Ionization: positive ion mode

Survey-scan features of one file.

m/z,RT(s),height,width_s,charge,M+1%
610.214,331,2.9e2,7,1,31
202.120,342,9.1e2,5,-,-
576.181,342,1.4e2,9,1,27
203.131,342,1.9e2,6,-,-
592.180,344,1.6e2,8,1,35
369.115,344,7.5e2,7,1,23
207.065,344,1.5e2,8,-,-
236.107,353,1.7e3,8,-,-
238.112,353,2.9e2,8,-,-
252.109,353,1.6e2,9,1,15
398.162,353,1.6e3,7,1,24
875.286,353,8.7e2,7,1,42
138.127,353,4.1e2,8,1,15
237.116,353,3.9e2,8,-,-
955.243,353,1.9e2,6,1,41
478.121,353,1.8e2,5,1,25
451.076,354,5.8e2,8,1,29
532.042,354,3.3e2,9,1,30
422.125,354,2.0e2,9,-,-
414.160,354,1.7e2,9,1,22
218.103,354,2.5e2,8,1,16
434.074,355,1.4e2,9,-,-
202.125,355,1.7e2,8,-,-
369.113,363,2.3e2,4,-,-
575.176,375,3.0e2,15,1,35
543.206,380,2.0e2,11,-,-
234.098,496,2.5e2,12,1,16
158.962,505,2.5e2,287,-,-
675.268,530,1.8e2,14,1,60
418.221,535,3.4e2,35,1,27
387.174,536,1.9e3,24,-,-
388.182,536,6.4e2,16,1,19
404.205,536,5.1e2,9,1,28
790.384,536,3.3e2,8,1,56
105.070,536,2.8e2,16,1,12
474.248,536,1.7e2,16,1,39
432.236,536,1.4e2,11,1,32
121.065,536,1.8e2,20,1,10
267.122,536,1.7e2,18,1,20
484.383,734,1.4e2,40,-,-
